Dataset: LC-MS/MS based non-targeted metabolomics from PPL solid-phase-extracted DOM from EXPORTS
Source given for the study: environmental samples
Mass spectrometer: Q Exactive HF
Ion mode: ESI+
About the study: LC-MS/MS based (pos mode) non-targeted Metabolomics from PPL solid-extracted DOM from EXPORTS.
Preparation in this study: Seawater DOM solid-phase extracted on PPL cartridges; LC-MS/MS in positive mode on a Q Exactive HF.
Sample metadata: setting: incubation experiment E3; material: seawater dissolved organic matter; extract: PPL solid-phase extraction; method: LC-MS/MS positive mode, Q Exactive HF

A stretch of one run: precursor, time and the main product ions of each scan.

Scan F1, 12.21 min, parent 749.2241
749.2236	999
614.1315	779
646.1243	100
357.1463	83
599.1083	79
303.3334	58
627.1392	45
74.0968	35

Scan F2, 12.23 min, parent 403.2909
74.0970	999
303.3174	163
80.9484	128
138.1192	59
308.3789	58
391.8101	56
54.9515	55
62.9827	54
90.9773	54
201.2419	52

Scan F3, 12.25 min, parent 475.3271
475.3258	999
357.1466	127
74.0969	111
80.9487	64
303.3360	58
206.0652	34
314.2306	30
141.8676	28
225.9884	27

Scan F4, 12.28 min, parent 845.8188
210.1852	999
74.0970	497
227.2116	285
474.4316	79
491.4571	74
303.3260	44
75.1003	43

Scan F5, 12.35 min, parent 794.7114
794.7103	999
513.4399	558
218.0835	126
74.0971	122
513.5211	44
303.3279	40
335.1620	31
125.1390	29
451.4469	28
116.0031	28
340.1394	27
395.3719	27
733.7463	27

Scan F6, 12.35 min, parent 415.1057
357.1470	999
216.7835	340
80.9484	307
303.3206	80
171.0135	46
230.7397	45
85.8758	43
59.0416	40
82.1124	40

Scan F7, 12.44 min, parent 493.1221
357.1468	999
413.3237	334
303.3371	116
74.0971	83
398.1711	42
470.9458	42
357.1028	35

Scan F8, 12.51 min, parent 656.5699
656.5702	999
375.2976	358
457.3760	328
74.0971	41
72.9503	36
303.3511	27
72.9545	23
303.3132	22
80.9485	19
90.9773	16
457.2182	15
66.0723	14
146.0501	13
102.9529	13

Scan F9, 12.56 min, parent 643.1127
371.1624	999
439.1479	132
303.3192	132
90.9769	124
74.0968	98
285.2690	42
284.2681	38
89.9011	36
274.8695	36
80.9483	34
52.0693	31

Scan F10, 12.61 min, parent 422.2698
74.0971	999
90.9772	389
82.9454	176
349.1819	163
80.9483	121
158.9642	111
218.9205	105
303.3231	93
353.3457	68
236.2080	66
91.9804	59
96.0794	56

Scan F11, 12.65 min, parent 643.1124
371.1625	999
439.1515	113
90.9769	78
412.1890	56
371.2159	49
303.3190	42
74.0969	34

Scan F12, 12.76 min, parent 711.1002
371.1628	999
439.1512	216
90.9772	89
412.1876	49
303.3427	43
74.0972	41
226.9500	37

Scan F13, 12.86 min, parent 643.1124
371.1625	999
439.1522	108
90.9768	102
412.1868	69
74.0969	48
158.9645	34
303.3128	32
371.2167	31

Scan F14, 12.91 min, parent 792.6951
792.6949	999
511.4225	271
513.4379	235
218.8286	56
88.0750	38
218.8540	36
303.3231	26
626.6115	22
90.9770	21
320.2733	20
57.0474	18
141.8455	16
60.0115	16

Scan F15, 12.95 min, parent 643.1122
371.1625	999
439.1501	148
217.1344	118
90.9771	91
412.1898	71
303.3308	49
158.9646	41
217.1086	41

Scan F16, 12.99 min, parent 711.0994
371.1626	999
439.1505	268
217.1610	155
90.9769	79
412.1873	41
507.1383	36
303.3122	36

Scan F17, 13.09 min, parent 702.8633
226.9515	999
90.9771	753
158.9641	642
371.1631	411
129.9876	129
362.9256	87
294.9393	61
431.1144	55
369.9985	43
575.1779	41
671.9146	41
77.0199	40
506.0970	40
76.0864	40

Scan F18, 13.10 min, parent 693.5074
74.0971	999
218.1462	145
371.1635	121
158.9643	70
218.1206	61
57.0706	48
90.9771	47
382.3240	45
639.9352	45
226.9509	42
75.1002	39
216.9202	38
63.0531	37

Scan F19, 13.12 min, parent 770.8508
226.9515	999
371.1623	713
158.9642	555
90.9771	523
129.9874	124
362.9272	100
74.0970	98
668.4635	55
373.1637	52
397.4055	50
76.9621	47
153.1769	45

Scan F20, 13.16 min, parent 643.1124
371.1624	999
439.1479	110
90.9774	105
412.1917	48
74.0970	41
158.9643	36

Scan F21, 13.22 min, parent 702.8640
226.9516	999
158.9641	666
90.9771	657
371.1622	224
129.9875	133
439.1529	56
362.9241	55
226.9265	48
265.9634	40
64.8931	39
74.0971	37
440.1446	35
237.8713	35

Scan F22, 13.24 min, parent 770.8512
226.9514	999
90.9771	544
158.9641	525
371.1619	480
129.9878	118
362.9255	102
210.1854	68
304.9719	55
74.0968	52
65.9542	47
616.1333	45
602.4966	44
735.7507	42
154.9577	39
148.1356	35
94.0342	33

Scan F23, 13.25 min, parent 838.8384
226.9515	999
158.9641	476
90.9772	386
362.9263	203
371.1633	169
129.9876	117
265.9620	107
74.0968	103
328.9739	58
494.2467	58
92.9887	51

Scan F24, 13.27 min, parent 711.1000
371.1628	999
439.1495	207
90.9772	73
371.2160	50
412.1913	44
303.3184	39

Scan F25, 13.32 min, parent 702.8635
226.9512	999
90.9771	633
158.9640	500
371.1621	233
129.9874	112
218.7953	98
373.1605	45
265.9641	42
362.9229	41
560.4124	33
82.0885	31

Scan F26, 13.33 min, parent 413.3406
74.0970	999
372.1662	119
57.0706	60

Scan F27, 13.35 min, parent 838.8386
226.9518	999
90.9772	487
158.9640	466
371.1628	199
362.9234	137
303.3345	98
265.9617	95
451.5197	82
129.9877	79
619.6044	77
294.9419	75
811.0876	73
74.0969	71
84.0553	62
111.1059	60

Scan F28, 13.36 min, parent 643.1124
371.1624	999
439.1482	120
90.9770	108
311.1260	78
412.1877	58
303.3407	54
303.3057	34
158.9655	32

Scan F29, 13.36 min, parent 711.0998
371.1633	999
439.1493	286
156.1745	195
311.1264	89
303.3186	82
90.9772	71
412.1909	65
74.0971	61
371.2172	56
292.2632	49
507.1423	39
585.1417	33
158.9636	33

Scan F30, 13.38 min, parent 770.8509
226.9513	999
90.9771	616
158.9641	530
371.1609	381
217.2278	307
74.0970	110
303.3197	100
362.9255	94
129.9879	80
372.1644	66
265.9618	59
745.8812	51
163.0449	51
89.9856	50
152.9176	49
280.2096	47
202.9496	43

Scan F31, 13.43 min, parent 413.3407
74.0970	999
372.1652	111
57.0707	67

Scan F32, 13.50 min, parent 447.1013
311.1260	999
142.9387	323
303.3323	103
90.9772	100
352.1534	48
143.1717	33

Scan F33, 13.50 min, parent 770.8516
226.9515	999
90.9772	627
158.9643	496
371.1617	423
362.9247	93
129.9875	88
74.0969	82
80.9484	63
478.3586	45
639.8323	43

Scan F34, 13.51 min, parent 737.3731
737.3738	999
617.4257	238
74.0970	149
219.7853	98
81.9288	51
522.8176	33

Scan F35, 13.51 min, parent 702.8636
226.9515	999
90.9771	691
158.9643	577
371.1642	225
129.9881	103
74.0971	68
226.9759	64
226.9262	52
362.9266	50
439.1516	41
373.1636	39
253.8235	38
80.9484	38
598.1902	36

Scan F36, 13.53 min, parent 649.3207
649.3218	999
529.3749	178
75.9421	24

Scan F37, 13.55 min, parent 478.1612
371.1627	999
303.3257	107
80.9485	104
74.0971	69
62.9824	60
129.9881	43
90.9774	42
216.9255	42
98.0847	42
427.1830	41

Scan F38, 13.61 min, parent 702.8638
226.9515	999
90.9772	666
158.9641	658
371.1615	223
129.9876	109
265.9628	44
431.1163	40
439.1518	36
373.1610	36
304.9724	35
89.0599	35
158.9028	34

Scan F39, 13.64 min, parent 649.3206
649.3232	999
529.3743	166
186.1495	84
303.3197	53
74.0972	29

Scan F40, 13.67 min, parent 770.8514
226.9515	999
90.9771	625
158.9642	622
371.1630	372
217.8294	128
362.9249	110
129.9877	82
156.1735	75
217.8548	72
74.0967	59
303.3338	57
634.0067	42
298.1534	38
242.2434	37
640.7493	37

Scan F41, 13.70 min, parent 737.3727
737.3717	999
74.0970	442
617.4207	216
57.0706	53
303.3411	49
239.0858	39
496.2665	39

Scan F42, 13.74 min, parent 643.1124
371.1628	999
90.9772	111
439.1484	104
158.9635	65
74.0969	53
221.2478	53
412.1913	32

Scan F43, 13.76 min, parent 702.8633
226.9514	999
90.9771	715
158.9641	563
371.1622	175
129.9880	84
362.9269	52
74.0970	48
355.1516	48
294.9395	35
431.1183	34
89.0601	33
203.9892	33
185.1395	31
404.8707	31

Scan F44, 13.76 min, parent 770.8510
226.9514	999
90.9772	693
158.9641	585
371.1635	442
362.9271	136
129.9879	98
303.3240	92
74.0969	71
156.1741	70
355.1506	57
766.8532	55
265.9613	53
322.7538	45
225.1563	45
335.0863	44
174.1204	41
429.1413	39

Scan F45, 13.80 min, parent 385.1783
385.1786	999
303.3257	117
344.1326	38
74.0973	34
160.9952	33

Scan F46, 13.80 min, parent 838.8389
226.9513	999
158.9641	542
90.9771	448
362.9283	141
129.9880	108
371.1625	105
430.9107	72
74.0969	69
265.9619	62
183.8138	52
427.8561	51

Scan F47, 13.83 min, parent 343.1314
343.1313	999
80.9483	383
90.9773	206
152.8453	60
186.8689	54

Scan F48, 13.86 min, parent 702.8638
226.9515	999
90.9772	679
158.9642	599
371.1610	134
129.9875	114
226.9262	66
355.1505	58
362.9251	44
80.9480	35
265.9636	35
373.1639	35
303.3164	34

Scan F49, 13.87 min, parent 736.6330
736.6325	999
457.3762	291
455.3606	284
74.0970	133
57.0706	18
202.9619	16
172.0167	15
90.9767	14
445.2184	14
102.9995	14

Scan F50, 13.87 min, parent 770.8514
226.9516	999
90.9772	601
158.9643	545
218.1387	163
371.1641	149
362.9259	98
129.9873	85
303.3238	65
74.0972	53
294.9396	46
132.1723	36
254.8599	34
197.9746	32

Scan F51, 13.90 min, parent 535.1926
467.2048	999
198.9648	381
355.0800	345
311.0897	220
399.1779	174
242.9545	155
62.9823	90
51.9105	42
